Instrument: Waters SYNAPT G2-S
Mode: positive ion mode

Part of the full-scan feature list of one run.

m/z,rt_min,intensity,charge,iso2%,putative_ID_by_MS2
109.077,0.62,6.8e3,-,-,
130.087,0.62,3.6e3,-,-,
114.067,0.71,3.9e5,-,-,
141.066,0.71,6.4e4,-,-,
144.102,0.71,3.2e4,1,-,
164.931,0.71,3.5e3,-,-,
217.155,0.76,7.4e4,-,-,
156.077,0.76,5.9e3,-,-,
124.088,0.76,3.2e3,-,-,
187.058,0.76,3.0e3,-,-,
211.071,0.84,6.8e4,-,-,
153.066,0.84,1.3e4,-,-,
267.059,0.84,8.2e3,-,-,
343.063,0.84,7.0e3,-,-,
226.069,0.84,3.6e3,-,-,
150.078,0.84,3.5e3,-,-,
297.107,0.84,3.3e3,-,-,
144.066,0.84,2.7e3,-,-,
215.016,0.90,9.0e4,1,-,
236.998,0.90,1.7e4,1,-,
142.087,0.90,1.0e4,-,-,
137.046,0.90,8.8e3,-,-,
152.032,0.90,7.9e3,-,-,
393.982,0.90,7.0e3,-,-,
130.050,0.90,4.5e3,-,-,
252.972,0.90,4.3e3,-,-,
389.131,0.90,4.1e3,-,-,
124.076,0.90,3.7e3,-,-,
247.108,0.90,3.6e3,-,-,
415.964,0.90,3.2e3,-,-,
167.057,0.98,6.8e4,1,2,
166.073,0.98,4.8e4,1,-,
367.149,0.98,3.0e4,1,-,
220.119,0.98,1.1e4,1,-,
110.035,0.98,8.5e3,-,-,
201.956,0.98,6.9e3,-,-,
230.186,0.98,3.6e3,-,-,
149.046,0.98,3.4e3,-,-,
153.041,0.98,2.7e3,-,-,
160.108,1.04,1.8e4,-,-,
325.053,1.04,1.2e4,1,-,
262.128,1.04,8.8e3,-,-,
136.076,1.04,8.3e3,-,-,
202.119,1.04,6.5e3,-,-,
127.039,1.04,6.5e3,-,-,
184.058,1.04,5.5e3,-,-,
204.134,1.04,5.3e3,-,-,
182.081,1.04,5.0e3,-,-,
248.149,1.04,5.0e3,-,-,
180.102,1.04,4.3e3,-,-,
110.061,1.04,4.2e3,-,-,
123.044,1.04,4.0e3,-,-,
165.055,1.04,3.8e3,-,-,
215.139,1.04,3.3e3,-,-,
149.022,1.04,3.3e3,-,-,
212.054,1.04,3.2e3,-,-,
353.084,1.04,3.1e3,-,-,
184.108,1.04,2.9e3,-,-,
290.159,1.10,1.7e4,1,-,
122.097,1.10,1.4e4,-,-,
344.058,1.10,1.3e4,-,-,
300.107,1.10,7.5e3,-,-,
367.063,1.10,6.6e3,-,-,
284.020,1.10,5.7e3,-,-,
216.032,1.10,5.0e3,-,-,
116.108,1.10,4.5e3,-,-,
240.085,1.10,4.1e3,-,-,
306.002,1.10,4.0e3,-,-,
194.080,1.10,4.0e3,-,-,
222.074,1.10,3.9e3,-,-,
303.070,1.10,3.7e3,-,-,
218.048,1.10,3.2e3,-,-,
204.064,1.10,3.0e3,-,-,
384.187,1.10,2.7e3,-,-,
241.155,1.18,2.2e4,1,-,
247.129,1.18,1.1e4,-,-,
268.970,1.18,5.9e3,-,-,
118.087,1.18,5.9e3,-,-,
198.074,1.18,3.8e3,-,-,
230.102,1.18,2.9e3,-,-,
218.081,1.23,1.2e4,-,-,
245.161,1.23,6.4e3,-,-,
199.108,1.23,5.3e3,-,-,
164.107,1.23,4.7e3,-,-,
169.134,1.23,4.4e3,-,-,
379.085,1.23,4.4e3,1,-,
185.067,1.23,4.2e3,-,-,
157.073,1.23,3.8e3,-,-,
156.139,1.23,3.8e3,-,-,
181.050,1.23,3.7e3,-,-,
357.103,1.23,3.5e3,-,-,
100.076,1.23,3.1e3,-,-,
174.124,1.31,7.8e4,1,1,
129.055,1.31,9.4e3,-,-,
341.047,1.31,6.5e3,-,-,
326.087,1.31,4.4e3,-,-,
143.034,1.31,3.2e3,-,-,
153.066,1.37,1.2e5,1,-,
276.144,1.37,4.0e4,-,-,
343.063,1.37,3.2e4,-,-,
136.040,1.37,2.3e4,-,-,
125.024,1.37,8.1e3,-,-,
175.048,1.37,5.6e3,-,-,
365.045,1.37,5.5e3,-,-,
167.032,1.37,4.1e3,-,-,
180.981,1.37,3.0e3,-,-,
173.079,1.45,2.1e4,1,-,
218.139,1.45,1.3e4,-,-,
256.118,1.45,1.2e4,-,-,
239.100,1.45,6.0e3,-,-,
145.050,1.45,5.0e3,-,-,
139.003,1.45,3.5e3,-,-,
187.058,1.45,3.2e3,-,-,
251.137,1.45,2.7e3,-,-,
154.050,1.51,5.9e4,1,-,
203.082,1.51,1.6e4,1,-,C11H11N2O2+
166.050,1.51,1.6e4,-,-,
260.149,1.51,1.3e4,1,-,
182.068,1.51,1.3e4,-,-,
184.060,1.51,1.0e4,-,-,
311.073,1.51,8.5e3,-,-,
221.092,1.51,8.1e3,1,-,
175.087,1.51,7.8e3,-,-,
168.063,1.51,6.7e3,-,-,
148.040,1.51,5.1e3,-,-,
130.066,1.51,4.5e3,-,-,
157.076,1.51,3.6e3,-,-,
158.060,1.51,3.4e3,-,-,
257.113,1.57,1.2e4,-,-,
136.062,1.57,9.5e3,-,-,
262.165,1.64,4.4e4,-,-,
150.092,1.64,2.0e4,-,-,
139.051,1.64,5.0e3,-,-,
180.102,1.64,4.2e3,-,-,
167.057,1.70,1.3e5,-,-,
367.149,1.70,2.5e4,-,-,
249.084,1.70,1.7e4,-,-,
288.144,1.70,1.6e4,-,-,
227.103,1.70,1.4e4,-,-,
303.095,1.70,7.5e3,-,-,
152.033,1.70,6.3e3,-,-,
171.088,1.70,5.1e3,-,-,
178.123,1.70,4.8e3,-,-,
160.097,1.70,3.0e3,-,-,
120.081,1.78,1.4e5,-,-,
256.118,1.78,3.1e4,-,-,
166.086,1.78,2.0e4,-,-,
181.096,1.78,1.5e4,-,-,
124.040,1.78,1.3e4,-,-,
184.097,1.78,1.2e4,-,-,
127.040,1.78,1.2e4,-,-,
110.035,1.78,1.1e4,-,-,
118.087,1.78,1.0e4,-,-,
163.087,1.78,8.7e3,-,-,
291.095,1.78,6.8e3,-,-,
138.092,1.78,6.5e3,-,-,
204.065,1.78,5.6e3,-,-,
269.112,1.78,5.4e3,-,-,
417.099,1.78,5.4e3,-,-,
224.092,1.78,4.3e3,-,-,
169.098,1.78,3.4e3,-,-,
124.076,1.78,3.4e3,-,-,
303.071,1.78,3.0e3,-,-,
140.071,1.78,2.9e3,-,-,
290.159,1.84,1.1e5,1,-,
182.079,1.84,2.0e4,-,-,
221.092,1.84,1.5e4,-,-,
274.165,1.84,1.3e4,-,-,
175.087,1.84,1.1e4,-,-,
170.081,1.84,1.0e4,-,-,
171.064,1.84,9.8e3,-,-,
164.107,1.84,7.8e3,-,-,
279.134,1.84,7.3e3,-,-,
176.071,1.84,6.7e3,-,-,
208.097,1.84,6.3e3,-,-,
192.102,1.84,6.1e3,-,-,
178.050,1.84,5.8e3,-,-,
353.084,1.84,5.6e3,-,-,
183.077,1.84,5.5e3,-,-,
240.123,1.84,5.4e3,-,-,
213.074,1.84,5.2e3,-,-,
254.102,1.84,4.7e3,-,-,
196.097,1.84,4.6e3,-,-,
194.117,1.84,4.4e3,-,-,
217.104,1.84,3.9e3,-,-,
253.068,1.84,3.5e3,-,-,
209.092,1.84,3.4e3,-,-,
288.087,1.84,2.8e3,-,-,
207.111,1.92,1.8e5,-,-,
275.110,1.92,7.4e4,-,-,
121.029,1.92,4.5e4,-,-,
314.159,1.92,2.6e4,-,-,
283.128,1.92,2.1e4,-,-,
307.126,1.92,1.8e4,-,-,
148.112,1.92,1.8e4,-,-,
265.118,1.92,1.8e4,-,-,
209.127,1.92,1.5e4,-,-,
201.124,1.92,1.4e4,-,-,
174.091,1.92,1.2e4,-,-,
172.097,1.92,1.2e4,-,-,
255.134,1.92,1.2e4,-,-,
213.123,1.92,1.0e4,-,-,
237.123,1.92,1.0e4,-,-,
130.050,1.92,9.9e3,-,-,
129.055,1.92,7.8e3,-,-,
154.087,1.92,6.4e3,-,-,
132.045,1.92,6.1e3,-,-,
196.060,1.92,6.1e3,-,-,
116.071,1.92,5.9e3,-,-,
155.071,1.92,5.4e3,-,-,
134.060,1.92,5.2e3,-,-,
326.132,1.92,5.2e3,-,-,
250.108,1.92,5.1e3,-,-,
229.118,1.92,5.0e3,-,-,
369.080,1.92,4.7e3,-,-,
266.102,1.92,4.6e3,-,-,
234.076,1.92,4.0e3,-,-,
222.075,1.92,3.9e3,-,-,
139.039,1.92,3.7e3,-,-,
268.118,1.92,3.5e3,-,-,
178.086,1.92,3.4e3,-,-,
236.128,1.92,3.4e3,-,-,
252.123,1.92,3.1e3,-,-,
222.112,1.92,3.0e3,-,-,
413.105,1.92,3.0e3,-,-,
111.044,1.92,2.9e3,-,-,
292.118,1.92,2.7e3,-,-,
181.072,1.98,5.1e5,-,-,
188.071,1.98,3.7e5,-,-,
146.060,1.98,1.6e5,-,-,
316.175,1.98,1.6e5,-,-,
302.196,1.98,5.7e4,-,-,
144.081,1.98,5.2e4,-,-,
118.065,1.98,4.3e4,-,-,
205.097,1.98,3.8e4,-,-,
344.206,1.98,3.6e4,-,-,
143.072,1.98,1.7e4,-,-,
235.107,1.98,1.3e4,-,-,
137.060,1.98,1.2e4,-,-,
190.086,1.98,1.2e4,-,-,
197.092,1.98,1.1e4,-,-,
245.099,1.98,1.0e4,-,-,
153.055,1.98,9.5e3,-,-,
277.116,1.98,9.3e3,-,-,
255.084,1.98,9.3e3,-,-,
212.090,1.98,8.8e3,-,-,
238.107,1.98,7.3e3,-,-,
286.140,1.98,7.3e3,-,-,
223.058,1.98,7.3e3,-,-,
423.089,1.98,6.9e3,-,-,
243.083,1.98,6.6e3,-,-,
383.094,1.98,6.2e3,-,-,
160.076,1.98,5.7e3,-,-,
267.133,1.98,5.6e3,-,-,
567.130,1.98,5.5e3,-,-,
211.108,1.98,5.4e3,-,-,
195.113,1.98,5.1e3,-,-,
273.059,1.98,5.1e3,-,-,
136.040,1.98,5.0e3,-,-,
210.112,1.98,5.0e3,-,-,
281.149,1.98,4.7e3,-,-,
125.060,1.98,4.7e3,-,-,
183.113,1.98,4.6e3,-,-,
262.146,1.98,4.6e3,-,-,
167.070,1.98,4.2e3,-,-,
163.039,1.98,4.1e3,-,-,
198.112,1.98,4.0e3,-,-,
218.081,1.98,3.9e3,-,-,
326.159,1.98,3.9e3,-,-,
229.068,1.98,3.4e3,-,-,
257.099,1.98,3.3e3,-,-,
439.119,1.98,3.0e3,-,-,
286.072,1.98,2.7e3,-,-,
280.118,1.98,2.7e3,-,-,
168.102,1.98,2.7e3,-,-,
211.058,2.04,1.2e5,-,-,
162.055,2.04,5.5e4,-,-,
395.094,2.04,4.7e4,-,-,
338.086,2.04,3.8e4,1,-,
270.134,2.04,2.2e4,-,-,
333.115,2.04,1.9e4,-,-,
295.127,2.04,1.5e4,-,-,
288.180,2.04,1.1e4,-,-,
185.081,2.04,1.1e4,-,-,
239.089,2.04,9.5e3,-,-,
147.044,2.04,8.5e3,-,-,
325.125,2.04,7.5e3,-,-,
409.110,2.04,6.9e3,-,-,
194.081,2.04,6.8e3,-,-,
261.124,2.04,6.6e3,-,-,
295.164,2.04,6.0e3,-,-,
269.149,2.04,5.8e3,-,-,
252.085,2.04,5.5e3,-,-,
425.141,2.04,5.5e3,1,-,
399.125,2.04,4.9e3,-,-,
236.091,2.04,4.6e3,-,-,
232.097,2.04,3.9e3,-,-,
202.086,2.04,3.3e3,-,-,
437.104,2.04,3.1e3,-,-,
411.124,2.04,3.1e3,-,-,
278.101,2.04,3.0e3,-,-,
382.113,2.04,2.7e3,-,-,
360.201,2.13,2.3e4,-,-,
272.092,2.13,1.9e4,-,-,
241.105,2.13,9.9e3,-,-,
383.130,2.13,9.1e3,1,-,
193.049,2.13,8.8e3,-,-,
352.102,2.13,8.4e3,-,-,
199.021,2.13,8.3e3,-,-,
365.083,2.13,7.5e3,-,-,
423.126,2.13,6.9e3,-,-,
165.054,2.13,6.6e3,-,-,
195.064,2.13,6.2e3,-,-,
357.115,2.13,5.6e3,-,-,
327.140,2.13,4.8e3,-,-,
285.129,2.13,4.6e3,-,-,
157.085,2.13,4.5e3,-,-,
197.080,2.13,4.1e3,-,-,
191.106,2.13,4.0e3,-,-,
379.097,2.13,3.6e3,-,-,
181.086,2.13,3.5e3,-,-,
311.146,2.13,3.5e3,-,-,
452.155,2.13,3.5e3,-,-,
407.094,2.13,3.3e3,-,-,
297.142,2.13,2.9e3,-,-,
340.175,2.18,6.1e4,-,-,
175.079,2.18,4.2e4,-,-,
393.078,2.18,3.9e4,-,-,
197.129,2.18,3.1e4,-,-,
192.066,2.18,1.2e4,-,-,
179.070,2.18,1.1e4,-,-,
381.078,2.18,7.4e3,-,-,
317.120,2.18,6.2e3,-,-,
276.084,2.18,4.0e3,-,-,
287.100,2.27,1.7e6,-,-,
265.117,2.27,4.8e5,1,2,C13H16N2O4 [M+H]+
243.134,2.27,1.3e5,-,-,
147.077,2.27,4.1e4,-,-,
263.139,2.27,3.5e4,-,-,
226.108,2.27,2.2e4,-,-,
266.138,2.27,2.0e4,-,-,
220.061,2.27,1.7e4,-,-,
401.141,2.27,1.7e4,-,-,
263.102,2.27,8.8e3,-,-,
225.073,2.27,5.6e3,-,-,
259.075,2.27,5.1e3,-,-,
421.110,2.27,4.6e3,-,-,
231.112,2.27,4.4e3,-,-,
174.055,2.27,4.2e3,-,-,
276.123,2.27,4.1e3,-,-,
313.125,2.27,3.8e3,-,-,
441.137,2.27,3.4e3,-,-,
264.086,2.27,2.9e3,-,-,
130.050,2.33,5.2e5,-,-,
118.066,2.33,3.1e5,-,-,
177.055,2.33,1.3e5,1,-,
248.092,2.33,9.5e4,-,-,
136.076,2.33,7.2e4,-,-,
129.066,2.33,6.8e4,-,-,
145.029,2.33,6.7e4,-,-,
247.108,2.33,5.3e4,-,-,
202.047,2.33,4.9e4,-,-,
123.044,2.33,1.8e4,-,-,
219.113,2.33,1.8e4,-,-,
117.034,2.33,1.8e4,-,-,
152.071,2.33,1.4e4,-,-,
164.071,2.33,1.3e4,-,-,
220.097,2.33,1.2e4,-,-,
149.060,2.33,1.2e4,-,-,
180.066,2.33,6.2e3,-,-,
158.061,2.33,5.9e3,-,-,
391.099,2.41,5.8e4,-,-,
326.196,2.41,1.8e4,-,-,
147.044,2.41,1.7e4,-,-,
229.105,2.41,1.1e4,-,-,
359.130,2.41,7.0e3,-,-,
425.177,2.41,5.4e3,-,-,
342.190,2.41,4.6e3,-,-,
204.102,2.41,4.1e3,-,-,
322.131,2.41,3.9e3,-,-,
246.075,2.41,3.7e3,-,-,
249.074,2.41,3.7e3,-,-,
337.089,2.41,3.2e3,-,-,
183.101,2.41,3.2e3,-,-,
302.196,2.47,6.2e4,-,-,
283.115,2.47,5.3e4,-,-,
146.061,2.47,1.2e4,-,-,
316.211,2.47,1.0e4,-,-,
204.064,2.47,9.5e3,-,-,
350.086,2.47,8.0e3,-,-,
207.064,2.47,5.3e3,-,-,
435.090,2.47,4.9e3,-,-,
346.222,2.47,4.4e3,-,-,
107.050,2.47,3.2e3,-,-,
385.109,2.47,3.0e3,-,-,
381.116,2.53,2.0e4,-,-,
269.136,2.53,1.2e4,-,-,
239.089,2.53,1.1e4,-,-,
219.063,2.53,5.9e3,-,-,
265.105,2.53,5.3e3,-,-,
